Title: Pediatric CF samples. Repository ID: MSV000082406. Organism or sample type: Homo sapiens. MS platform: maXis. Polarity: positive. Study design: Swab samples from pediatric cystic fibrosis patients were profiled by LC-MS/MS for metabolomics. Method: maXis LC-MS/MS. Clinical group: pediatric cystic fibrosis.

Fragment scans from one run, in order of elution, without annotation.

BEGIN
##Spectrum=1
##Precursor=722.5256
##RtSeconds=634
|#|mz|Relative [%]|
|---:|---:|---:|
|1|283.260|100|
|2|720.634|42|
|3|233.173|29|
|4|175.129|20|
|5|117.087|19|
|6|284.261|18|
|7|157.120|13|
|8|719.496|11|
|9|389.252|10|
|10|291.216|10|
|11|563.375|10|
|12|505.333|8|
|13|720.490|7|
|14|621.420|7|
END

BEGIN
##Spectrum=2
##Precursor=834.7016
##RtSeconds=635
|#|mz|Relative [%]|
|---:|---:|---:|
|1|309.275|100|
|2|310.277|27|
|3|834.698|20|
|4|634.572|16|
|5|519.401|10|
|6|549.422|9|
|7|831.681|9|
|8|832.676|8|
|9|831.605|7|
|10|635.602|7|
|11|520.403|7|
|12|177.108|6|
|13|764.589|6|
|14|353.305|6|
END

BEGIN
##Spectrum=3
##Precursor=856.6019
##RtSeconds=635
|#|mz|Relative [%]|
|---:|---:|---:|
|1|854.628|100|
|2|157.115|35|
|3|853.621|31|
|4|854.143|28|
|5|283.257|26|
|6|117.089|21|
|7|115.070|21|
|8|854.561|20|
|9|291.214|19|
|10|175.130|19|
|11|853.569|17|
|12|621.420|17|
|13|395.270|16|
|14|853.696|16|
END

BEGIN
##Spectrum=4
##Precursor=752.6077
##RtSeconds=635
|#|mz|Relative [%]|
|---:|---:|---:|
|1|752.610|100|
|2|749.526|83|
|3|750.515|41|
|4|311.294|28|
|5|750.624|22|
|6|749.596|17|
|7|617.363|15|
|8|145.100|13|
|9|309.278|13|
|10|395.363|12|
|11|413.298|11|
|12|173.128|11|
|13|411.362|11|
|14|111.117|10|
END

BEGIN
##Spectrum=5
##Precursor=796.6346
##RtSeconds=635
|#|mz|Relative [%]|
|---:|---:|---:|
|1|796.629|100|
|2|311.288|18|
|3|485.356|15|
|4|793.504|14|
|5|794.489|13|
|6|505.329|13|
|7|383.216|13|
|8|310.279|12|
|9|264.177|10|
|10|291.215|9|
|11|495.323|9|
|12|729.484|9|
|13|725.429|9|
|14|793.606|9|
END

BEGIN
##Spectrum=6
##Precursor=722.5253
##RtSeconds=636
|#|mz|Relative [%]|
|---:|---:|---:|
|1|283.261|100|
|2|284.266|33|
|3|720.632|31|
|4|117.088|20|
|5|233.172|19|
|6|719.499|13|
|7|175.132|13|
|8|389.248|12|
|9|447.292|10|
|10|563.371|9|
|11|679.449|9|
|12|157.117|9|
|13|115.072|8|
|14|505.329|7|
END

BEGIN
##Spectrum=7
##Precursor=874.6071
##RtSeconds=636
|#|mz|Relative [%]|
|---:|---:|---:|
|1|874.606|100|
|2|561.410|80|
|3|871.628|50|
|4|871.122|42|
|5|621.412|40|
|6|447.294|37|
|7|505.334|32|
|8|186.121|29|
|9|389.249|29|
|10|872.131|29|
|11|175.128|29|
|12|506.342|26|
|13|117.088|25|
|14|563.392|24|
END

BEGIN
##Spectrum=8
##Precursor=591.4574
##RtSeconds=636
|#|mz|Relative [%]|
|---:|---:|---:|
|1|307.187|100|
|2|308.186|22|
|3|505.338|13|
|4|588.547|12|
|5|319.183|11|
|6|589.448|11|
|7|264.260|8|
|8|589.566|8|
|9|249.147|8|
|10|105.067|7|
|11|333.206|6|
|12|310.307|6|
|13|115.073|6|
|14|337.099|6|
END

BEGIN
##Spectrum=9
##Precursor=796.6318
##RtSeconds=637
|#|mz|Relative [%]|
|---:|---:|---:|
|1|796.630|100|
|2|309.274|22|
|3|794.630|12|
|4|793.547|11|
|5|311.284|11|
|6|793.601|11|
|7|792.686|10|
|8|794.590|10|
|9|793.671|9|
|10|658.449|8|
|11|115.068|8|
|12|215.166|8|
|13|233.175|7|
|14|216.916|7|
END

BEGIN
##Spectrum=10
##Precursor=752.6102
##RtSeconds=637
|#|mz|Relative [%]|
|---:|---:|---:|
|1|752.606|100|
|2|749.513|50|
|3|311.296|26|
|4|750.518|22|
|5|304.997|14|
|6|312.297|14|
|7|337.110|12|
|8|751.038|12|
|9|749.589|12|
|10|229.103|11|
|11|455.314|11|
|12|750.086|9|
|13|109.095|9|
|14|167.176|8|
END

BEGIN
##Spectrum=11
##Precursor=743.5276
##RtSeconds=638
|#|mz|Relative [%]|
|---:|---:|---:|
|1|309.276|100|
|2|741.573|36|
|3|743.520|22|
|4|310.282|19|
|5|233.174|17|
|6|234.175|14|
|7|157.119|14|
|8|186.125|13|
|9|563.373|13|
|10|621.432|11|
|11|311.199|11|
|12|741.682|11|
|13|99.073|10|
|14|505.338|10|
END

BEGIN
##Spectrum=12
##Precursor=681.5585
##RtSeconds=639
|#|mz|Relative [%]|
|---:|---:|---:|
|1|365.134|100|
|2|337.102|58|
|3|681.565|48|
|4|366.135|29|
|5|338.109|11|
|6|199.167|8|
|7|401.230|8|
|8|367.138|6|
|9|678.524|5|
|10|284.261|5|
|11|679.497|4|
|12|151.106|3|
|13|399.215|3|
|14|283.256|3|
END

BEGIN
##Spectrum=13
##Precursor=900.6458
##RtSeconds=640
|#|mz|Relative [%]|
|---:|---:|---:|
|1|900.653|100|
|2|175.129|87|
|3|117.089|62|
|4|233.172|60|
|5|244.164|49|
|6|157.117|42|
|7|389.261|34|
|8|898.646|30|
|9|898.169|30|
|10|302.206|29|
|11|898.698|28|
|12|331.222|27|
|13|679.458|24|
|14|561.406|21|
END

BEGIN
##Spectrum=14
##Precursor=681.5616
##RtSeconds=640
|#|mz|Relative [%]|
|---:|---:|---:|
|1|365.134|100|
|2|681.562|46|
|3|337.103|41|
|4|366.136|20|
|5|338.105|7|
|6|679.488|4|
|7|199.168|4|
|8|401.230|3|
|9|679.542|3|
|10|284.260|3|
|11|339.112|3|
|12|678.498|3|
|13|283.262|3|
|14|367.142|2|
END

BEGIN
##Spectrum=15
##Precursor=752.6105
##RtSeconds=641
|#|mz|Relative [%]|
|---:|---:|---:|
|1|752.610|100|
|2|310.285|11|
|3|749.613|10|
|4|311.291|10|
|5|323.187|10|
|6|749.575|10|
|7|309.275|9|
|8|629.447|7|
|9|249.140|7|
|10|749.443|7|
|11|750.415|6|
|12|411.355|6|
|13|441.364|6|
|14|560.334|6|
END

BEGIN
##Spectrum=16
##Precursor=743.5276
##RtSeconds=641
|#|mz|Relative [%]|
|---:|---:|---:|
|1|309.273|100|
|2|743.533|38|
|3|741.570|36|
|4|741.534|31|
|5|310.280|23|
|6|563.365|19|
|7|175.133|17|
|8|291.212|14|
|9|621.410|14|
|10|108.080|13|
|11|115.071|13|
|12|740.579|12|
|13|117.085|12|
|14|505.333|12|
END

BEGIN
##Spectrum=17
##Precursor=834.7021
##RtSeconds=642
|#|mz|Relative [%]|
|---:|---:|---:|
|1|309.277|100|
|2|834.695|25|
|3|310.280|22|
|4|831.598|21|
|5|832.631|9|
|6|124.088|9|
|7|517.385|9|
|8|831.688|8|
|9|409.264|8|
|10|365.132|8|
|11|675.467|8|
|12|519.400|8|
|13|549.422|8|
|14|832.547|7|
END

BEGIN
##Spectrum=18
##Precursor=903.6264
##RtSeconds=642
|#|mz|Relative [%]|
|---:|---:|---:|
|1|903.625|100|
|2|900.651|89|
|3|901.149|76|
|4|900.144|73|
|5|186.120|53|
|6|901.652|48|
|7|447.295|46|
|8|679.460|44|
|9|175.129|36|
|10|389.248|36|
|11|244.163|34|
|12|621.419|29|
|13|273.183|29|
|14|233.172|28|
END

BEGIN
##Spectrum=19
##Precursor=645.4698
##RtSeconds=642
|#|mz|Relative [%]|
|---:|---:|---:|
|1|645.473|100|
|2|643.453|48|
|3|642.478|36|
|4|233.074|27|
|5|643.521|22|
|6|355.281|21|
|7|361.241|19|
|8|361.197|19|
|9|283.260|14|
|10|337.109|13|
|11|338.103|13|
|12|133.081|12|
|13|178.130|11|
|14|295.260|11|
END

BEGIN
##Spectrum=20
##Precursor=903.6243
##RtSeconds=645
|#|mz|Relative [%]|
|---:|---:|---:|
|1|900.646|100|
|2|903.620|95|
|3|900.146|67|
|4|901.146|58|
|5|273.185|36|
|6|244.161|34|
|7|901.633|31|
|8|117.088|30|
|9|737.503|28|
|10|447.296|23|
|11|186.123|23|
|12|621.417|21|
|13|175.128|21|
|14|563.377|20|
END

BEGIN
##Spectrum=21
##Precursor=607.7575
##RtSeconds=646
|#|mz|Relative [%]|
|---:|---:|---:|
|1|233.172|100|
|2|505.332|96|
|3|389.250|78|
|4|117.086|67|
|5|563.377|64|
|6|175.131|58|
|7|447.292|55|
|8|605.439|52|
|9|115.070|50|
|10|291.216|48|
|11|157.117|39|
|12|409.268|37|
|13|429.281|36|
|14|313.200|35|
END

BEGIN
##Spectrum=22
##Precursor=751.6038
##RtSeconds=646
|#|mz|Relative [%]|
|---:|---:|---:|
|1|751.608|100|
|2|749.605|13|
|3|310.276|12|
|4|749.553|12|
|5|311.295|8|
|6|748.556|6|
|7|177.110|5|
|8|465.335|4|
|9|207.135|4|
|10|283.261|4|
|11|309.274|4|
|12|747.547|4|
|13|117.091|4|
|14|215.147|3|
END

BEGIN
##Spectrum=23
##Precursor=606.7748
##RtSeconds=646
|#|mz|Relative [%]|
|---:|---:|---:|
|1|233.171|100|
|2|447.291|97|
|3|563.374|92|
|4|117.087|74|
|5|175.128|63|
|6|371.243|59|
|7|448.293|58|
|8|505.333|53|
|9|389.246|52|
|10|445.273|47|
|11|115.071|41|
|12|604.462|35|
|13|503.326|35|
|14|291.227|34|
END

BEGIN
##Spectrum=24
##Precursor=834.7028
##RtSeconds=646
|#|mz|Relative [%]|
|---:|---:|---:|
|1|309.276|100|
|2|834.706|35|
|3|310.278|19|
|4|765.564|10|
|5|311.293|8|
|6|831.654|7|
|7|764.549|7|
|8|764.581|7|
|9|117.088|6|
|10|831.696|6|
|11|832.683|6|
|12|832.634|5|
|13|353.306|5|
|14|315.287|5|
END

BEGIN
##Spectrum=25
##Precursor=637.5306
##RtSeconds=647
|#|mz|Relative [%]|
|---:|---:|---:|
|1|637.535|100|
|2|199.168|35|
|3|325.199|22|
|4|635.510|20|
|5|337.106|19|
|6|137.128|13|
|7|395.355|13|
|8|635.449|13|
|9|195.099|12|
|10|634.447|11|
|11|284.268|9|
|12|145.098|8|
|13|81.030|8|
|14|185.147|8|
END

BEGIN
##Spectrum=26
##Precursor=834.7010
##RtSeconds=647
|#|mz|Relative [%]|
|---:|---:|---:|
|1|309.275|100|
|2|834.700|20|
|3|310.278|20|
|4|765.563|13|
|5|831.667|13|
|6|549.418|8|
|7|764.588|7|
|8|267.158|6|
|9|831.606|6|
|10|832.705|6|
|11|117.087|5|
|12|652.596|5|
|13|233.167|5|
|14|175.126|5|
END

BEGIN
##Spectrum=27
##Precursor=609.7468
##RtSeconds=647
|#|mz|Relative [%]|
|---:|---:|---:|
|1|609.744|100|
|2|389.249|27|
|3|505.340|26|
|4|447.299|20|
|5|467.305|19|
|6|607.518|18|
|7|607.462|16|
|8|117.089|15|
|9|175.129|15|
|10|293.169|14|
|11|563.385|14|
|12|233.172|13|
|13|595.453|13|
|14|226.949|12|
END

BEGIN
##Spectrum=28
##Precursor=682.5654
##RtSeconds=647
|#|mz|Relative [%]|
|---:|---:|---:|
|1|365.133|100|
|2|682.562|57|
|3|337.104|40|
|4|366.140|34|
|5|338.104|22|
|6|401.220|7|
|7|367.139|7|
|8|399.206|5|
|9|679.562|4|
|10|680.541|3|
|11|343.226|3|
|12|109.061|3|
|13|283.259|3|
|14|429.258|3|
END

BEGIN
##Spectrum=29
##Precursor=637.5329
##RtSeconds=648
|#|mz|Relative [%]|
|---:|---:|---:|
|1|637.535|100|
|2|337.101|28|
|3|325.196|17|
|4|199.164|13|
|5|635.433|12|
|6|635.545|9|
|7|365.130|8|
|8|635.487|7|
|9|327.224|6|
|10|505.390|5|
|11|634.514|5|
|12|153.117|5|
|13|572.442|4|
|14|170.120|4|
END

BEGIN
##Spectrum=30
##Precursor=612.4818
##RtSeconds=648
|#|mz|Relative [%]|
|---:|---:|---:|
|1|609.745|100|
|2|609.412|48|
|3|195.098|46|
|4|610.073|46|
|5|609.500|44|
|6|610.418|43|
|7|275.158|40|
|8|167.099|34|
|9|293.172|19|
|10|183.097|14|
|11|233.152|13|
|12|610.778|13|
|13|257.145|12|
|14|610.738|12|
END

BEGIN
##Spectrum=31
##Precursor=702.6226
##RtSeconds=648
|#|mz|Relative [%]|
|---:|---:|---:|
|1|309.276|100|
|2|310.280|29|
|3|311.296|14|
|4|365.133|13|
|5|446.252|7|
|6|312.287|6|
|7|419.236|6|
|8|417.211|6|
|9|699.541|6|
|10|149.088|5|
|11|700.469|5|
|12|699.472|5|
|13|261.112|5|
|14|387.257|4|
END

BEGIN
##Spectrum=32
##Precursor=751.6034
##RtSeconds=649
|#|mz|Relative [%]|
|---:|---:|---:|
|1|751.602|100|
|2|749.594|21|
|3|310.278|11|
|4|749.532|11|
|5|311.290|9|
|6|309.275|6|
|7|748.634|5|
|8|465.333|4|
|9|159.114|4|
|10|187.148|4|
|11|411.358|4|
|12|283.272|4|
|13|273.210|4|
|14|215.134|3|
END

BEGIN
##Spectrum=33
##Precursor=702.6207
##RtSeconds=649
|#|mz|Relative [%]|
|---:|---:|---:|
|1|309.276|100|
|2|311.293|17|
|3|417.228|14|
|4|365.131|13|
|5|310.288|13|
|6|700.499|6|
|7|699.470|5|
|8|262.143|4|
|9|124.082|4|
|10|418.218|3|
|11|233.084|3|
|12|312.298|3|
|13|133.080|3|
|14|699.563|3|
END

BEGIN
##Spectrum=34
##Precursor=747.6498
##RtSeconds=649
|#|mz|Relative [%]|
|---:|---:|---:|
|1|309.276|100|
|2|310.279|19|
|3|745.169|10|
|4|745.513|8|
|5|311.291|6|
|6|747.640|5|
|7|744.527|5|
|8|351.216|5|
|9|262.248|4|
|10|263.253|4|
|11|312.304|3|
|12|745.839|3|
|13|745.872|3|
|14|679.453|3|
END

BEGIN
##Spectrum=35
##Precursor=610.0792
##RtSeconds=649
|#|mz|Relative [%]|
|---:|---:|---:|
|1|610.078|100|
|2|607.455|92|
|3|447.293|77|
|4|389.247|72|
|5|505.338|64|
|6|563.376|63|
|7|117.088|60|
|8|608.451|45|
|9|564.377|43|
|10|313.197|43|
|11|607.513|40|
|12|409.259|38|
|13|291.214|34|
|14|175.129|34|
END

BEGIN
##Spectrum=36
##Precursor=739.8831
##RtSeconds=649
|#|mz|Relative [%]|
|---:|---:|---:|
|1|562.517|100|
|2|724.570|92|
|3|544.504|65|
|4|175.132|60|
|5|117.087|49|
|6|157.117|45|
|7|262.248|45|
|8|233.172|34|
|9|291.213|31|
|10|563.516|29|
|11|389.243|28|
|12|186.122|27|
|13|563.373|26|
|14|115.074|26|
END

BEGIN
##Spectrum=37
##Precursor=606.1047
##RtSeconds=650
|#|mz|Relative [%]|
|---:|---:|---:|
|1|447.289|100|
|2|175.129|69|
|3|233.172|57|
|4|505.334|57|
|5|117.088|54|
|6|389.251|51|
|7|603.454|50|
|8|365.131|40|
|9|563.373|34|
|10|186.120|33|
|11|115.071|30|
|12|380.245|27|
|13|448.288|27|
|14|291.211|26|
END

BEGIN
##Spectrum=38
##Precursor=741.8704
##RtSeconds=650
|#|mz|Relative [%]|
|---:|---:|---:|
|1|562.517|100|
|2|117.086|86|
|3|175.128|74|
|4|724.571|66|
|5|447.284|51|
|6|544.501|43|
|7|545.507|42|
|8|563.523|31|
|9|737.499|31|
|10|186.119|31|
|11|291.213|30|
|12|233.171|30|
|13|725.586|29|
|14|262.249|29|
END

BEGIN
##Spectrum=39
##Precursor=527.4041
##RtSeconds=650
|#|mz|Relative [%]|
|---:|---:|---:|
|1|243.131|100|
|2|527.406|47|
|3|525.359|18|
|4|244.134|12|
|5|525.407|11|
|6|245.145|8|
|7|451.372|6|
|8|147.112|6|
|9|97.096|5|
|10|180.985|5|
|11|215.100|4|
|12|273.171|4|
|13|120.087|4|
|14|162.059|4|
END

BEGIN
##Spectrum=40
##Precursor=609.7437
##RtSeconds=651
|#|mz|Relative [%]|
|---:|---:|---:|
|1|609.746|100|
|2|447.292|41|
|3|389.249|34|
|4|607.459|34|
|5|563.375|25|
|6|505.333|24|
|7|157.116|18|
|8|380.238|18|
|9|175.130|16|
|10|115.070|15|
|11|503.318|15|
|12|409.266|14|
|13|117.085|14|
|14|292.215|12|
END

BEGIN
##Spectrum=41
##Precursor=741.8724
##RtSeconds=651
|#|mz|Relative [%]|
|---:|---:|---:|
|1|233.171|100|
|2|175.130|89|
|3|562.517|88|
|4|309.275|67|
|5|544.510|64|
|6|724.566|62|
|7|447.288|62|
|8|117.088|56|
|9|505.335|52|
|10|737.497|48|
|11|563.372|44|
|12|679.458|44|
|13|563.522|44|
|14|157.125|43|
END

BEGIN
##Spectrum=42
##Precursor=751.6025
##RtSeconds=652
|#|mz|Relative [%]|
|---:|---:|---:|
|1|751.603|100|
|2|310.280|14|
|3|311.288|12|
|4|309.276|9|
|5|749.514|6|
|6|749.641|5|
|7|748.631|5|
|8|411.359|4|
|9|227.196|4|
|10|749.565|4|
|11|747.569|4|
|12|312.293|4|
|13|125.099|3|
|14|311.253|3|
END

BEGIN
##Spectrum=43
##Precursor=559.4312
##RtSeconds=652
|#|mz|Relative [%]|
|---:|---:|---:|
|1|275.159|100|
|2|276.162|25|
|3|559.434|14|
|4|557.420|6|
|5|261.143|5|
|6|303.192|5|
|7|411.363|5|
|8|95.080|2|
|9|137.127|2|
|10|235.126|2|
|11|95.047|2|
|12|160.119|2|
|13|275.227|2|
|14|159.103|2|
END

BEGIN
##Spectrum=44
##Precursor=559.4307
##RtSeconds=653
|#|mz|Relative [%]|
|---:|---:|---:|
|1|275.160|100|
|2|276.163|27|
|3|559.426|15|
|4|303.193|4|
|5|438.298|4|
|6|497.398|4|
|7|309.271|3|
|8|325.203|3|
|9|117.087|3|
|10|557.407|3|
|11|490.333|3|
|12|148.117|2|
|13|274.143|2|
|14|244.123|2|
END

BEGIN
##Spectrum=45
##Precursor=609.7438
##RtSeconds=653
|#|mz|Relative [%]|
|---:|---:|---:|
|1|609.747|100|
|2|505.331|36|
|3|447.291|29|
|4|175.128|25|
|5|389.251|23|
|6|607.473|21|
|7|331.207|16|
|8|117.085|14|
|9|438.285|13|
|10|563.378|11|
|11|506.339|11|
|12|291.206|11|
|13|157.119|11|
|14|561.363|11|
END

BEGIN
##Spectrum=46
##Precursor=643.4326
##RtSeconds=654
|#|mz|Relative [%]|
|---:|---:|---:|
|1|643.430|100|
|2|233.074|25|
|3|641.465|22|
|4|385.232|15|
|5|389.224|14|
|6|227.125|10|
|7|357.237|10|
|8|301.174|9|
|9|253.073|8|
|10|325.194|6|
|11|195.132|6|
|12|573.399|6|
|13|640.508|6|
|14|411.356|6|
END

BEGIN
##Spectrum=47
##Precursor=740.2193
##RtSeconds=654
|#|mz|Relative [%]|
|---:|---:|---:|
|1|175.130|100|
|2|544.509|77|
|3|562.514|68|
|4|117.088|58|
|5|724.575|58|
|6|233.172|50|
|7|737.497|41|
|8|725.575|32|
|9|262.249|31|
|10|115.071|27|
|11|291.212|27|
|12|679.457|26|
|13|545.505|26|
|14|447.289|26|
END

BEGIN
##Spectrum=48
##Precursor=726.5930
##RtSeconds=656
|#|mz|Relative [%]|
|---:|---:|---:|
|1|726.589|100|
|2|723.572|34|
|3|724.582|19|
|4|284.261|11|
|5|169.117|6|
|6|397.377|6|
|7|317.169|5|
|8|283.260|5|
|9|445.258|5|
|10|199.151|5|
|11|391.245|4|
|12|233.175|4|
|13|349.249|4|
|14|117.087|4|
END

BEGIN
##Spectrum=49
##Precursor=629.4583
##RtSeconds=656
|#|mz|Relative [%]|
|---:|---:|---:|
|1|283.261|100|
|2|345.199|70|
|3|233.073|56|
|4|629.450|54|
|5|627.451|51|
|6|317.171|39|
|7|319.182|28|
|8|163.145|21|
|9|318.177|19|
|10|320.188|16|
|11|346.206|16|
|12|343.195|16|
|13|311.285|16|
|14|284.270|15|
END

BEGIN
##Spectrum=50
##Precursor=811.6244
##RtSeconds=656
|#|mz|Relative [%]|
|---:|---:|---:|
|1|811.630|100|
|2|283.260|73|
|3|809.610|45|
|4|284.262|27|
|5|808.698|20|
|6|133.082|17|
|7|97.060|16|
|8|365.146|15|
|9|501.389|12|
|10|308.256|12|
|11|808.607|12|
|12|260.235|11|
|13|632.551|11|
|14|354.235|11|
END

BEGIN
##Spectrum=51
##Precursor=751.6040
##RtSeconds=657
|#|mz|Relative [%]|
|---:|---:|---:|
|1|751.604|100|
|2|227.196|16|
|3|310.282|14|
|4|311.294|9|
|5|309.280|9|
|6|749.604|7|
|7|748.584|5|
|8|312.296|3|
|9|748.632|3|
|10|337.104|3|
|11|133.087|2|
|12|117.084|2|
|13|177.108|2|
|14|466.332|2|
END

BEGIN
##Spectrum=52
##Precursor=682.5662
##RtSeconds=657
|#|mz|Relative [%]|
|---:|---:|---:|
|1|365.134|100|
|2|682.569|54|
|3|366.138|39|
|4|337.102|34|
|5|338.108|19|
|6|401.229|17|
|7|679.549|15|
|8|680.550|12|
|9|371.254|5|
|10|367.141|5|
|11|127.073|4|
|12|397.206|4|
|13|219.133|3|
|14|403.244|3|
END

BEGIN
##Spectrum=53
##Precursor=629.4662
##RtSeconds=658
|#|mz|Relative [%]|
|---:|---:|---:|
|1|283.260|100|
|2|345.204|61|
|3|629.467|42|
|4|233.076|35|
|5|346.205|22|
|6|317.173|20|
|7|347.217|19|
|8|373.231|16|
|9|309.283|14|
|10|348.224|13|
|11|307.259|13|
|12|371.259|11|
|13|343.181|10|
|14|627.458|10|
END

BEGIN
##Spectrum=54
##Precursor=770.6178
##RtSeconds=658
|#|mz|Relative [%]|
|---:|---:|---:|
|1|770.620|100|
|2|767.607|47|
|3|768.610|44|
|4|284.264|16|
|5|337.104|15|
|6|612.383|9|
|7|133.098|8|
|8|155.100|7|
|9|291.158|7|
|10|483.264|7|
|11|766.545|7|
|12|163.104|6|
|13|381.261|6|
|14|505.399|6|
END

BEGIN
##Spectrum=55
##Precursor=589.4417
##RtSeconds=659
|#|mz|Relative [%]|
|---:|---:|---:|
|1|305.169|100|
|2|589.437|51|
|3|587.435|18|
|4|333.201|18|
|5|199.169|12|
|6|489.401|11|
|7|303.196|11|
|8|587.551|10|
|9|303.155|10|
|10|307.193|10|
|11|306.173|10|
|12|243.206|9|
|13|586.459|9|
|14|385.307|8|
END

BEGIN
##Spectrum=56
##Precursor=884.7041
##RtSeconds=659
|#|mz|Relative [%]|
|---:|---:|---:|
|1|227.198|100|
|2|884.711|39|
|3|228.200|22|
|4|545.410|22|
|5|882.684|19|
|6|881.669|18|
|7|117.091|17|
|8|177.106|17|
|9|157.116|17|
|10|175.131|15|
|11|881.600|14|
|12|221.147|12|
|13|546.404|11|
|14|283.270|11|
END

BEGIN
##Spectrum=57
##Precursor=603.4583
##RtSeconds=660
|#|mz|Relative [%]|
|---:|---:|---:|
|1|319.185|100|
|2|603.457|28|
|3|317.172|22|
|4|365.130|15|
|5|320.191|10|
|6|601.453|7|
|7|261.110|4|
|8|318.190|4|
|9|283.256|3|
|10|411.355|3|
|11|412.382|3|
|12|601.502|3|
|13|412.364|3|
|14|321.188|3|
END

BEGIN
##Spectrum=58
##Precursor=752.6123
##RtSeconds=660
|#|mz|Relative [%]|
|---:|---:|---:|
|1|752.608|100|
|2|227.197|77|
|3|749.551|13|
|4|309.282|11|
|5|749.596|9|
|6|411.379|9|
|7|748.544|8|
|8|195.098|7|
|9|310.278|7|
|10|461.290|7|
|11|748.588|7|
|12|228.203|7|
|13|750.602|7|
|14|470.294|6|
END

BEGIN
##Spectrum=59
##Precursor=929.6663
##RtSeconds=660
|#|mz|Relative [%]|
|---:|---:|---:|
|1|929.664|100|
|2|233.171|36|
|3|927.724|27|
|4|117.086|27|
|5|927.189|27|
|6|926.688|26|
|7|157.116|26|
|8|175.127|25|
|9|679.466|21|
|10|115.070|20|
|11|291.215|19|
|12|925.701|19|
|13|505.337|19|
|14|244.165|19|
END

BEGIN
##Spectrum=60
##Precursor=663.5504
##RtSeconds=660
|#|mz|Relative [%]|
|---:|---:|---:|
|1|663.549|100|
|2|661.485|15|
|3|661.527|10|
|4|660.492|8|
|5|311.294|7|
|6|255.228|7|
|7|325.197|6|
|8|310.275|5|
|9|236.138|5|
|10|385.238|5|
|11|183.099|5|
|12|365.147|4|
|13|283.259|4|
|14|630.455|4|
END

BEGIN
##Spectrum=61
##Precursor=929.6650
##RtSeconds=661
|#|mz|Relative [%]|
|---:|---:|---:|
|1|929.670|100|
|2|175.131|91|
|3|926.696|51|
|4|157.118|49|
|5|244.163|42|
|6|927.663|39|
|7|233.171|37|
|8|117.085|30|
|9|215.138|30|
|10|273.185|27|
|11|505.337|26|
|12|302.204|26|
|13|737.512|26|
|14|503.318|24|
END

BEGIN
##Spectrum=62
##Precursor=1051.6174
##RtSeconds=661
|#|mz|Relative [%]|
|---:|---:|---:|
|1|1051.610|100|
|2|1049.597|25|
|3|453.026|11|
|4|640.230|7|
|5|639.218|5|
|6|511.086|5|
|7|763.608|4|
|8|938.623|4|
|9|137.098|4|
|10|175.130|4|
|11|779.598|4|
|12|933.792|3|
|13|584.173|3|
|14|1050.113|3|
END

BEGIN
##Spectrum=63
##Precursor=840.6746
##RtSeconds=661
|#|mz|Relative [%]|
|---:|---:|---:|
|1|840.673|100|
|2|227.198|22|
|3|283.259|13|
|4|291.219|12|
|5|837.626|10|
|6|365.126|8|
|7|217.151|8|
|8|682.639|7|
|9|117.088|7|
|10|233.170|7|
|11|838.654|6|
|12|838.699|6|
|13|302.202|6|
|14|438.334|5|
END

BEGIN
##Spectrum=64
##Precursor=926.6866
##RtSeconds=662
|#|mz|Relative [%]|
|---:|---:|---:|
|1|926.686|100|
|2|175.130|79|
|3|157.118|65|
|4|233.171|55|
|5|923.020|53|
|6|621.420|48|
|7|117.088|45|
|8|737.497|42|
|9|215.144|40|
|10|291.208|38|
|11|273.184|38|
|12|299.725|37|
|13|328.746|34|
|14|244.160|33|
END

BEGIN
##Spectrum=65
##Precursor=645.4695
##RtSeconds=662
|#|mz|Relative [%]|
|---:|---:|---:|
|1|645.463|100|
|2|363.263|57|
|3|643.435|32|
|4|337.099|19|
|5|642.473|16|
|6|283.262|12|
|7|643.517|11|
|8|439.375|11|
|9|307.259|11|
|10|333.164|10|
|11|319.180|10|
|12|386.234|9|
|13|235.058|9|
|14|195.063|8|
END

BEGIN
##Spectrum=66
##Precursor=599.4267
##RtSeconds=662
|#|mz|Relative [%]|
|---:|---:|---:|
|1|319.184|100|
|2|443.347|99|
|3|444.350|32|
|4|599.425|23|
|5|365.137|21|
|6|485.367|17|
|7|597.457|16|
|8|411.359|14|
|9|315.161|11|
|10|317.168|11|
|11|179.102|10|
|12|243.174|10|
|13|313.135|9|
|14|412.374|9|
END

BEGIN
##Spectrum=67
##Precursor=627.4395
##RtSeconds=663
|#|mz|Relative [%]|
|---:|---:|---:|
|1|621.417|100|
|2|117.087|100|
|3|175.130|90|
|4|389.251|75|
|5|447.290|65|
|6|505.333|62|
|7|625.471|61|
|8|563.373|54|
|9|233.174|50|
|10|561.352|44|
|11|445.281|42|
|12|261.184|36|
|13|309.269|36|
|14|564.377|36|
END

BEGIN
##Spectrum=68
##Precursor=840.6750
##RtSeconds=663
|#|mz|Relative [%]|
|---:|---:|---:|
|1|227.197|100|
|2|840.670|24|
|3|505.329|8|
|4|228.202|8|
|5|117.085|8|
|6|133.079|8|
|7|664.617|8|
|8|837.583|7|
|9|283.255|6|
|10|496.313|6|
|11|175.131|6|
|12|447.288|6|
|13|291.213|6|
|14|497.360|6|
END

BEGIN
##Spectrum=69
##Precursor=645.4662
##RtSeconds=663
|#|mz|Relative [%]|
|---:|---:|---:|
|1|645.467|100|
|2|361.198|26|
|3|333.172|24|
|4|643.465|24|
|5|363.262|21|
|6|386.240|18|
|7|359.183|16|
|8|335.178|14|
|9|233.073|14|
|10|308.266|14|
|11|361.238|11|
|12|189.105|11|
|13|331.151|10|
|14|641.472|10|
END

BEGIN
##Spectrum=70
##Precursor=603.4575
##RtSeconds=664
|#|mz|Relative [%]|
|---:|---:|---:|
|1|319.186|100|
|2|603.450|27|
|3|320.188|25|
|4|365.129|6|
|5|601.449|6|
|6|444.351|5|
|7|317.168|4|
|8|97.097|2|
|9|321.239|2|
END

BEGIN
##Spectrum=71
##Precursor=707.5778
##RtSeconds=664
|#|mz|Relative [%]|
|---:|---:|---:|
|1|365.134|100|
|2|707.578|95|
|3|227.197|29|
|4|311.294|16|
|5|366.137|15|
|6|312.294|11|
|7|309.274|7|
|8|228.200|7|
|9|705.546|7|
|10|705.483|7|
|11|704.520|6|
|12|367.139|5|
|13|310.284|4|
|14|337.098|3|
END

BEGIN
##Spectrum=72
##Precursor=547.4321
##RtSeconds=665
|#|mz|Relative [%]|
|---:|---:|---:|
|1|235.127|100|
|2|337.101|27|
|3|547.426|22|
|4|261.145|15|
|5|120.076|11|
|6|491.279|10|
|7|338.109|10|
|8|295.314|10|
|9|544.397|10|
|10|545.412|9|
|11|95.082|8|
|12|124.076|8|
|13|263.149|8|
|14|361.302|7|
END

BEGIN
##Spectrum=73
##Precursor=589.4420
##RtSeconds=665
|#|mz|Relative [%]|
|---:|---:|---:|
|1|305.170|100|
|2|589.439|52|
|3|306.175|29|
|4|275.159|28|
|5|302.183|25|
|6|587.431|23|
|7|283.257|22|
|8|333.203|19|
|9|319.188|16|
|10|311.189|13|
|11|277.174|13|
|12|587.558|13|
|13|301.183|12|
|14|261.146|8|
END

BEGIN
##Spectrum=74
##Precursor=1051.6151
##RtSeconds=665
|#|mz|Relative [%]|
|---:|---:|---:|
|1|1051.619|100|
|2|1049.603|19|
|3|472.031|6|
|4|337.105|5|
|5|1048.609|5|
|6|956.588|5|
|7|449.210|4|
|8|528.105|4|
|9|787.267|4|
|10|827.409|4|
|11|657.523|4|
|12|683.400|4|
|13|453.033|4|
|14|342.313|4|
END

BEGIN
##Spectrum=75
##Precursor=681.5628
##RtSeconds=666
|#|mz|Relative [%]|
|---:|---:|---:|
|1|365.135|100|
|2|681.563|89|
|3|337.104|42|
|4|679.548|21|
|5|366.139|17|
|6|338.107|9|
|7|284.265|6|
|8|283.261|5|
|9|367.138|4|
|10|527.411|2|
|11|399.226|2|
END

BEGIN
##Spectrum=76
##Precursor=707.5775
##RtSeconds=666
|#|mz|Relative [%]|
|---:|---:|---:|
|1|365.133|100|
|2|707.577|82|
|3|227.198|23|
|4|311.288|20|
|5|366.138|18|
|6|310.284|9|
|7|228.204|7|
|8|312.295|7|
|9|705.504|4|
|10|705.561|4|
|11|367.138|3|
|12|309.274|3|
|13|704.529|3|
|14|191.104|3|
END

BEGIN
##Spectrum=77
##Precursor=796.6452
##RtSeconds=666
|#|mz|Relative [%]|
|---:|---:|---:|
|1|227.197|100|
|2|796.636|59|
|3|228.201|21|
|4|175.128|15|
|5|117.086|14|
|6|233.172|13|
|7|283.261|11|
|8|621.419|9|
|9|309.277|9|
|10|349.251|8|
|11|251.178|7|
|12|99.076|6|
|13|447.288|6|
|14|315.247|6|
END

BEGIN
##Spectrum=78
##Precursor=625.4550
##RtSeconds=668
|#|mz|Relative [%]|
|---:|---:|---:|
|1|623.469|100|
|2|233.172|90|
|3|175.129|74|
|4|621.417|70|
|5|389.246|68|
|6|505.334|68|
|7|447.289|59|
|8|117.086|53|
|9|563.370|42|
|10|291.217|35|
|11|622.419|35|
|12|186.123|31|
|13|503.315|30|
|14|157.119|29|
END

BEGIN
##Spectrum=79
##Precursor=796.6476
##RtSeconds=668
|#|mz|Relative [%]|
|---:|---:|---:|
|1|227.198|100|
|2|796.644|46|
|3|117.087|21|
|4|228.205|18|
|5|505.333|14|
|6|175.130|13|
|7|679.449|12|
|8|283.258|12|
|9|233.174|8|
|10|389.247|8|
|11|291.215|8|
|12|563.378|8|
|13|177.110|7|
|14|621.410|7|
END

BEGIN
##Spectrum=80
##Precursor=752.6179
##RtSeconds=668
|#|mz|Relative [%]|
|---:|---:|---:|
|1|227.198|100|
|2|752.612|64|
|3|228.200|12|
|4|283.255|12|
|5|311.290|11|
|6|749.580|9|
|7|750.532|8|
|8|748.575|8|
|9|310.281|7|
|10|467.345|5|
|11|309.277|5|
|12|473.313|4|
|13|749.503|4|
|14|359.274|4|
END

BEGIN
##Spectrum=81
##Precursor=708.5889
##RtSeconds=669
|#|mz|Relative [%]|
|---:|---:|---:|
|1|365.133|100|
|2|708.582|68|
|3|227.197|60|
|4|366.135|21|
|5|228.202|9|
|6|311.285|7|
|7|367.140|5|
|8|310.283|4|
|9|312.289|3|
|10|413.265|3|
|11|366.343|3|
|12|397.202|3|
|13|706.924|3|
|14|705.583|3|
END

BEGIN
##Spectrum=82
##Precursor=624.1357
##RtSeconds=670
|#|mz|Relative [%]|
|---:|---:|---:|
|1|563.378|100|
|2|447.293|92|
|3|233.173|92|
|4|117.087|90|
|5|175.130|76|
|6|621.420|69|
|7|389.249|67|
|8|505.333|67|
|9|115.070|60|
|10|157.118|54|
|11|438.286|52|
|12|291.216|49|
|13|331.211|36|
|14|621.535|33|
END

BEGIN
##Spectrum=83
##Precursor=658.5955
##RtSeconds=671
|#|mz|Relative [%]|
|---:|---:|---:|
|1|309.278|100|
|2|225.075|42|
|3|310.279|18|
|4|311.290|16|
|5|207.065|13|
|6|656.496|11|
|7|403.243|11|
|8|197.075|11|
|9|375.218|9|
|10|655.442|8|
|11|319.183|7|
|12|655.520|7|
|13|345.205|6|
|14|345.234|6|
END

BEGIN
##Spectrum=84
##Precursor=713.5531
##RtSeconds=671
|#|mz|Relative [%]|
|---:|---:|---:|
|1|713.554|100|
|2|227.199|26|
|3|323.255|24|
|4|710.584|16|
|5|709.598|13|
|6|711.596|10|
|7|429.270|10|
|8|324.263|10|
|9|229.201|8|
|10|645.441|8|
|11|233.071|8|
|12|431.269|7|
|13|401.224|7|
|14|298.270|6|
END

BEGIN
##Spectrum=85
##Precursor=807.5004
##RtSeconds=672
|#|mz|Relative [%]|
|---:|---:|---:|
|1|493.384|100|
|2|337.101|32|
|3|494.388|30|
|4|338.105|7|
|5|381.259|6|
|6|495.395|5|
|7|283.260|3|
END

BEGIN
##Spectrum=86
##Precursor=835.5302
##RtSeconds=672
|#|mz|Relative [%]|
|---:|---:|---:|
|1|493.383|100|
|2|365.133|98|
|3|494.388|31|
|4|309.276|18|
|5|366.137|17|
|6|495.395|7|
|7|381.265|5|
|8|833.682|5|
|9|832.676|4|
|10|833.628|4|
|11|310.283|3|
|12|233.169|3|
|13|367.141|3|
|14|831.682|3|
END

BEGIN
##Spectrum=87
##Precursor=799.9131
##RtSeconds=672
|#|mz|Relative [%]|
|---:|---:|---:|
|1|796.636|100|
|2|797.653|63|
|3|233.170|53|
|4|227.198|36|
|5|795.533|34|
|6|175.131|33|
|7|117.086|33|
|8|159.134|33|
|9|797.610|28|
|10|796.554|25|
|11|621.417|24|
|12|737.498|23|
|13|496.332|23|
|14|679.457|22|
END

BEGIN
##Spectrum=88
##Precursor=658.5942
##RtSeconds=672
|#|mz|Relative [%]|
|---:|---:|---:|
|1|309.277|100|
|2|225.073|61|
|3|310.282|22|
|4|311.287|16|
|5|243.085|12|
|6|601.432|11|
|7|403.250|9|
|8|319.188|9|
|9|345.237|6|
|10|226.080|6|
|11|593.473|6|
|12|151.115|6|
|13|161.052|6|
|14|133.081|5|
END

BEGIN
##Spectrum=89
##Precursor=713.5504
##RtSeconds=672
|#|mz|Relative [%]|
|---:|---:|---:|
|1|713.549|100|
|2|227.197|14|
|3|323.257|13|
|4|710.597|12|
|5|711.580|11|
|6|165.084|7|
|7|95.047|7|
|8|709.588|7|
|9|282.279|6|
|10|157.098|6|
|11|233.073|5|
|12|229.203|5|
|13|109.096|5|
|14|149.093|5|
END

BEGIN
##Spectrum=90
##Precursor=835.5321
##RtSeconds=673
|#|mz|Relative [%]|
|---:|---:|---:|
|1|493.386|100|
|2|365.134|86|
|3|494.386|30|
|4|366.139|17|
|5|381.258|5|
|6|309.275|5|
|7|175.131|4|
|8|117.087|3|
|9|832.691|3|
|10|549.436|3|
|11|833.680|3|
|12|159.134|3|
|13|505.327|3|
|14|367.138|3|
END

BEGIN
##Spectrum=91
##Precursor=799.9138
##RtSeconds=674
|#|mz|Relative [%]|
|---:|---:|---:|
|1|797.650|100|
|2|796.642|79|
|3|175.130|73|
|4|227.199|58|
|5|797.589|50|
|6|233.176|46|
|7|157.119|43|
|8|117.087|41|
|9|795.551|39|
|10|621.421|31|
|11|563.376|31|
|12|467.808|29|
|13|505.339|28|
|14|365.136|25|
END
